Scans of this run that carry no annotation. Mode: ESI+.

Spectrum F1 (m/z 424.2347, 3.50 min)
strong (>30%): 103.0752 133.0845 147.1006
medium (5-30%): 89.0595 101.0579 104.0791 117.0884 134.0877 148.1049 164.1033 173.0934 177.1094 202.1089 221.1407 251.0818 253.1725 261.1500 265.1639 283.1691 375.2017 400.2557 424.2401

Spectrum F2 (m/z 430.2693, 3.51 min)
strong (>30%): 89.0579 102.0946 103.0733 104.0399 133.0806 177.1139 178.1131 196.0862 221.1421 254.1365 265.1591 270.9554 287.8149 296.1872 314.8514 327.1125 334.1895 354.0430 365.0966 375.1932 397.2175 410.7301

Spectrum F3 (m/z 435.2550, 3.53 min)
strong (>30%): 89.0593 103.0741 133.0855 177.1136
medium (5-30%): 90.0602 102.0663 103.0458 131.0742 134.0854 147.1000 148.1026 155.0963 164.1024 221.1436 248.9369 253.1653 283.1816 327.1971 340.8938 362.2170 375.2056 433.2480

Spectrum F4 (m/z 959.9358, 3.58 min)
strong (>30%): 177.0943 377.7092 517.6968 564.9601 570.5021 580.1454 599.2050 635.4755 637.2061 645.8210 693.5414 695.2551 706.8810 713.9801 726.0440 733.7485 748.3456 756.2145 824.0576 860.1343 957.8376 957.9991

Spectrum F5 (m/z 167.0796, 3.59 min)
strong (>30%): 167.0835
medium (5-30%): 152.0590 165.0697
weak (<5%): 84.9576 95.0843 130.9735

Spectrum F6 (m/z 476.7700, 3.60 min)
strong (>30%): 89.0584 103.0747 130.0859 133.0855 147.0768 147.1057 166.0264 173.1010 175.0943 177.1065 208.0920 232.1292 255.1143 299.1623 337.0744 383.2192 424.2428 468.2611 468.7901 470.2563 474.2998 475.2342

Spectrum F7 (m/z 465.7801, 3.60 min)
strong (>30%): 89.0574 103.0751 118.0959 133.0831 147.1000 171.1158 177.1095 265.1689 283.1793 303.2119 305.1527 311.0594 349.1747 351.1800 378.1358 409.2155 416.2439 446.8593 462.7591 463.3096 464.2558
medium (5-30%): 327.2145

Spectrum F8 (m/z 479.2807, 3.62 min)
strong (>30%): 103.0720 133.0869 177.1150 222.1310 441.1448 477.2868
medium (5-30%): 87.0500 89.0563 89.0829 90.0598 147.0988 159.1034 163.1100 191.1355 192.1312 221.1348 338.9589 351.0399 426.8031 475.4774 477.2195 479.2744

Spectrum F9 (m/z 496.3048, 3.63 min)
strong (>30%): 87.0433 103.0764 133.0879 136.0778 147.0990 167.1129 177.1115 205.1081 221.1349 232.1316 265.1661 319.1797 327.9524 339.1448 346.7257 388.0974 448.4813 459.3065 462.4946 469.1320 493.2560 494.5923

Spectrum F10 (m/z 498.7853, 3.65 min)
strong (>30%): 133.0852 441.1533
medium (5-30%): 89.0583 103.0783 103.1025 121.0886 147.0980 161.1158 177.1079 210.0966 221.1437 287.8186 327.2089 368.4541 385.2485 395.4861 442.1553 459.1564 459.2000 479.1482 480.4823 496.8260

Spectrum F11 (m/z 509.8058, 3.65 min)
strong (>30%): 89.0596 103.0751 133.0855 147.0992 508.2633
medium (5-30%): 103.0253 140.1006 151.0922 155.1024 177.1134 188.1084 199.1236 208.1304 221.1217 235.1531 243.1482 253.1646 284.1825 438.2193 498.1996 507.2589 507.9970

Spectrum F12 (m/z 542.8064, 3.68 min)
strong (>30%): 103.0753 133.0839 147.0984 177.1102 498.5027 507.4949 534.3135 542.8135
medium (5-30%): 89.0604 179.0683 191.1215 296.6938 298.1665 345.1818 453.9579 508.0052 509.9986 510.4916 514.1780 526.5086 528.6160 534.8204

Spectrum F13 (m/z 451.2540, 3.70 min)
strong (>30%): 89.0581 133.0856 177.1117 449.2544
medium (5-30%): 87.0407 102.0641 107.0789 117.0876 120.0762 137.0620 178.1169 188.1015 219.1186 221.1347 239.1606 299.1180 309.1949 371.2305 375.9207 386.0402 397.2413 403.8280

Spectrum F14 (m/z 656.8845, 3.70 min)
strong (>30%): 129.1025 133.0887 221.1298 226.0761 274.1452 275.0072 278.0494 285.1820 389.3666 403.2144 428.7071 437.6938 438.9379 463.2702 464.1790 471.4885 483.9818 508.3051 528.2687 623.0462 631.9160 654.3924

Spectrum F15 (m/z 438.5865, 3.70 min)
strong (>30%): 89.0601 133.0876 436.2718
medium (5-30%): 87.0405 95.0843 195.1224 226.1802 237.0260 254.1038 262.0995 272.0303 272.1279 283.1818 285.1968 320.1440 325.0992 341.3520 346.4121 401.2220 411.1285 423.2035 436.1741

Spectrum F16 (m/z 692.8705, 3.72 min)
strong (>30%): 89.0582 133.0849 177.1095 689.9038 690.9099
medium (5-30%): 87.0420 117.0887 155.0698 161.1165 175.0910 181.0493 199.1276 221.1350 291.0640 309.1872 459.2903 527.7903 561.3224 666.1774 681.9088 690.3794 690.4253

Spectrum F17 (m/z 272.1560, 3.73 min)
strong (>30%): 167.0845
medium (5-30%): 88.0741 165.0762 166.0775 168.0877
weak (<5%): 145.1272 152.0634 167.1396 183.0784 234.9547

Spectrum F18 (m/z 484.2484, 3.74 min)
strong (>30%): 89.0582 133.0852 177.1105 481.9243
medium (5-30%): 87.0421 102.0680 131.0719 134.0915 144.0782 166.0888 188.1051 221.1349 233.0668 251.0757 265.1675 283.1723 327.1997 419.2286 464.8682 481.2787 482.2628 482.5869

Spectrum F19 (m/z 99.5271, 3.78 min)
strong (>30%): 79.0176 88.0230 97.0266
medium (5-30%): 75.9553

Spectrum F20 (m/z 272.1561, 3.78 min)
strong (>30%): 167.0841
medium (5-30%): 88.0723 123.0382 141.0528 151.0492 152.0658 165.0697 167.1389 169.0146 183.0726 193.0126 195.0764 198.9300 202.1116 234.9526 239.0586 250.0851 252.9552 252.9835 253.9225 266.0681 270.3124

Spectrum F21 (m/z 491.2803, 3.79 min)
strong (>30%): 89.0586 133.0846 177.1095 488.3182
medium (5-30%): 107.0710 143.1067 155.0943 175.1012 199.1584 215.1265 238.0672 265.1512 265.1776 269.9200 283.1778 296.0330 327.2032 368.8802 397.2456 415.8307 489.2441 489.3315

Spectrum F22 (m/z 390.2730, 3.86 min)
strong (>30%): 135.1325 202.1050 271.1974 277.2243 292.9005 312.0334 326.8556 352.8694 368.8875 375.1591
medium (5-30%): 131.1020 189.1094 272.1809 297.1780 313.1140 331.2123 337.0579 338.0982 356.2278 363.9230 368.9326 369.9218

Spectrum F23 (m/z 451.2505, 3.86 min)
strong (>30%): 449.2512
medium (5-30%): 89.0589 177.1122 196.0953 233.0800 237.9686 250.0542 251.0916 251.1239 284.1387 298.8491 315.1551 335.2040 352.4096 394.8138 409.7169 417.9516 434.3071 437.4758 438.7368 441.2079 441.7178

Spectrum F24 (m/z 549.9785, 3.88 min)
strong (>30%): 87.0422 89.0572 133.0851 177.1138
medium (5-30%): 118.0977 124.0798 131.0691 155.0935 164.1017 166.0892 178.1096 186.1171 195.1186 199.1230 210.1144 221.1344 239.1503 283.1784 307.1562 309.1912 371.2240 547.2859

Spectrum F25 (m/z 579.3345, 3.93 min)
strong (>30%): 87.0435 89.0570 133.0850 177.1126 221.1382 283.1709 329.8814 347.1545 497.0957 579.3418
medium (5-30%): 102.0682 157.0781 178.1164 199.1245 238.0464 240.1210 265.1684 275.0796 295.0892 307.1528 521.7656 548.6490

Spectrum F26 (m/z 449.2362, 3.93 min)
strong (>30%): 89.0566 133.0874 221.1409 265.1584 335.1841 447.2340
medium (5-30%): 95.0453 107.0716 144.0755 151.1026 199.1217 205.1207 210.1152 260.9707 261.1075 312.8776 336.6861 360.8509 375.1977 423.1146 431.2441 447.2715

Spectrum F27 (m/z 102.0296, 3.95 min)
strong (>30%): 91.0273 97.0285
medium (5-30%): 84.9678 85.0676 88.0237 89.0216
weak (<5%): 85.0281

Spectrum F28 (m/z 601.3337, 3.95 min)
strong (>30%): 83.0851 133.0846 134.0878 146.0930 168.1100 177.1102 220.2555 318.1821 363.3759 397.2375 494.9695 601.3290
medium (5-30%): 131.0703 269.1646 276.1598 295.1043 347.1726 358.1530 413.0730 494.5871 497.6617 570.3099

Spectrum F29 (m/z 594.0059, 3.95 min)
strong (>30%): 133.0881 152.1008 177.1102 180.0739 181.0482 190.1169 221.1768 240.1602 243.1608 327.1960 384.2005 396.7466 417.0683 432.1225 498.7780 573.3365 578.3458
medium (5-30%): 161.0577 362.1947 371.0419 484.7892 562.0217

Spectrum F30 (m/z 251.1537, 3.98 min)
strong (>30%): 109.1010 123.1145 147.9924 170.9388 198.9302 210.1078 212.9199 216.9432 222.1252 231.0828 234.9496
medium (5-30%): 166.9910 182.0975 186.9137

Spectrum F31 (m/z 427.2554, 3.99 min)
strong (>30%): 96.0509 109.0648 148.1018 165.1388 205.0979 214.1142 219.0337 233.8937 239.1202 245.0313 261.1498 284.1841 297.1024 312.1301 313.0766 324.2151 328.2135 329.9079 365.2010 386.1282 396.1373 425.2317

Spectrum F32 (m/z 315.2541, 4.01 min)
strong (>30%): 212.1997
medium (5-30%): 213.2036

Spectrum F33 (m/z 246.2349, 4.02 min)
strong (>30%): 201.0771 228.2296
medium (5-30%): 226.1159 227.2436 227.9368 229.0593

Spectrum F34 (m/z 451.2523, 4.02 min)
strong (>30%): 324.1792 335.1848 449.2078 449.2498
medium (5-30%): 145.1025 216.1281 221.1161 252.1255 261.1393 273.8905 298.1259 319.0286 337.0916 349.1699 349.2132 373.1478 391.2065 414.2865 433.0303 434.2583 448.2909 448.8447

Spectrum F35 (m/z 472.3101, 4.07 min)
strong (>30%): 101.0593 111.0422 137.0619 151.0374 151.0725 173.1253 181.0390 199.1296 199.1566 233.0723 282.1359 353.2308 353.2924 357.1268 381.9838 391.9087 398.8488 410.2185 420.9221 426.8613 436.7798 438.2552

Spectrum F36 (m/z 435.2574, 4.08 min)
strong (>30%): 89.0584 175.1043 177.1096 189.0557 202.1125 217.1477 221.0732 231.1244 283.9540 303.8481 317.1718 327.0684 335.1793 337.1875 350.8725 353.1752 365.1573 384.1439 388.9937 406.6560 433.2201 433.2536

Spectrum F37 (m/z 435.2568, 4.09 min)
strong (>30%): 103.0781 109.0633 167.0719 181.0502 189.0829 210.0970 251.1418 266.1095 277.1821 318.2658 334.1880 349.1972 359.2707 361.2222 369.8918 377.2249 387.8527 401.1924 416.2507 418.2063 420.7174 433.2310

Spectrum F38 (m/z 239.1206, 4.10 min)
strong (>30%): 105.0335 163.0742
medium (5-30%): 80.0426 82.0720 106.0372 124.0513 139.0505 160.9864 164.0740 200.9450 209.9408 222.0307
weak (<5%): 164.8280 215.1332

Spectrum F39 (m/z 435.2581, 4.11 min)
strong (>30%): 83.0499 102.0684 147.0822 165.0577 167.0621 276.1921 277.2177 303.0842 303.1748 335.1782 395.3648 402.4415 433.2231 433.2515
medium (5-30%): 157.0665 212.1511 243.0036 263.0901 299.9644 317.2102 401.2160 409.1141

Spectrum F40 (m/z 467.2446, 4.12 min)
strong (>30%): 93.0709 103.0734 134.0882 153.0818 161.1260 191.0661 195.0984 195.1194 209.1246 249.1077 259.0974 283.1615 284.1347 408.2361 427.9265 438.2198 438.6794 446.8622 454.7137 457.1720 465.2372
medium (5-30%): 251.0721

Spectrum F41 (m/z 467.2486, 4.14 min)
strong (>30%): 183.1066 271.2445 339.3811 410.1754 436.3471 449.2365 451.2104 465.2446 467.2489
medium (5-30%): 97.0839 151.1086 211.0774 237.0014 283.1313 283.1683 291.0569 296.8392 381.2069 388.9001 423.1353 426.0099 463.2462

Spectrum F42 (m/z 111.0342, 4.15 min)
strong (>30%): 87.0017 88.0219 97.0271 98.0221

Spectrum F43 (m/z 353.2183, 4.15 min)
strong (>30%): 124.0444 131.0688 233.8980 234.1758 247.8815 317.1113 344.1490 351.2148
medium (5-30%): 101.0618 191.1246 202.1068 237.0765 245.1581 252.1197 259.0780 265.0688 292.1150 331.2166 335.2323 340.1506 349.1232 350.9511

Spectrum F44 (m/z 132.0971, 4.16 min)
strong (>30%): 86.0934 106.9059 132.0997
medium (5-30%): 113.9603

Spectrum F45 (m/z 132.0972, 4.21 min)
strong (>30%): 132.0971
medium (5-30%): 87.0998 113.9623

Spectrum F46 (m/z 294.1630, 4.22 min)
strong (>30%): 140.0379
medium (5-30%): 85.9433 100.0874 130.0681 135.0436 142.0334 171.1225 187.2129 205.1135 211.1699 236.9350 267.1914 275.2094 277.1224 277.2193 283.1345 283.9177 292.1305
weak (<5%): 101.0686 199.1329 223.1151 276.1411

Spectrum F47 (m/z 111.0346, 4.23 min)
strong (>30%): 74.9804 87.0026 88.0204 92.9877 97.0258 99.0099
medium (5-30%): 77.9985 108.8454

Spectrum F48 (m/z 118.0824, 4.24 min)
strong (>30%): 99.9452 101.0241

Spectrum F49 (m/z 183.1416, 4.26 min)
strong (>30%): 138.1268 141.9577 159.9695 165.1382
medium (5-30%): 82.0639 96.0687 96.0783 97.0811 111.1133 138.0449 160.9663 166.1414

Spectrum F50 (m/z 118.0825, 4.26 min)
strong (>30%): 118.0870
medium (5-30%): 118.0339 118.1208
weak (<5%): 118.0669

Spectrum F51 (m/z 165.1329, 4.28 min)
strong (>30%): 123.1049 138.1286
medium (5-30%): 111.1142 112.1199 149.0118 165.1335

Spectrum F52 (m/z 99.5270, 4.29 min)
strong (>30%): 88.0217 97.0277
medium (5-30%): 79.0171 81.0105

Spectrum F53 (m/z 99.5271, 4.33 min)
strong (>30%): 81.0121 88.0223 97.0253

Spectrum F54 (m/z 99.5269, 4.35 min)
strong (>30%): 80.9879 82.0183 88.0213
medium (5-30%): 79.0188

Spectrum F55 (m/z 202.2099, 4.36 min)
strong (>30%): 140.0004 155.9946 157.0943 172.0868 178.9985 183.0597 185.1361 195.9883

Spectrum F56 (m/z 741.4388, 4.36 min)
strong (>30%): 174.0779 174.0936 190.0941 253.0590 265.0822 283.0878 297.1052 299.1360 301.1623 331.1218 337.0959 393.0616 436.8749 459.8933 480.1218 535.1441 537.0492 539.7908 636.0437 702.7005 738.5220 739.3798

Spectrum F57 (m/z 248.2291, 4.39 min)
strong (>30%): 129.0408 156.1724 156.2049 188.0974 201.9536 204.9871 208.1071 229.9764 230.0120
medium (5-30%): 131.9156 213.1237 227.0207

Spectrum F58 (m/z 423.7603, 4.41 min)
strong (>30%): 89.0581 101.0581 103.0740 117.0525 117.0918 131.0656 133.0864 147.1015 177.1140 233.0855 246.1419 274.1610 309.8708 323.1103 326.9887 348.1050 421.2598 421.7877 421.9147
medium (5-30%): 97.0636 238.1708 421.2249

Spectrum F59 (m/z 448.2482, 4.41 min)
strong (>30%): 103.0767 129.0622 133.0639 156.0879 221.1443 235.1549 237.0612 243.1157 253.1481 279.1180 297.1340 334.2000 358.2079 368.0615 384.1188 409.8600 411.1947 429.1915 440.1767 445.7774 446.2543 446.2935

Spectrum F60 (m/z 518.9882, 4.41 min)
strong (>30%): 95.0496 144.0726 155.0851 161.1134 165.0907 177.1123 190.1228 237.1171 259.9294 273.1058 341.1012 363.2291 387.1807 439.5304 446.2482 470.8524 498.4950 498.6858 507.5055 516.5022 517.2769 517.3116

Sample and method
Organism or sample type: Homo sapiens
Acquired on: maXis
Method: C18 reverse phase, ESI positive, maXis
Extract: ethanol-water 1:1
Clinical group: healthy
Material: facial skin swab
Title: Shiseido skin samples
Accession: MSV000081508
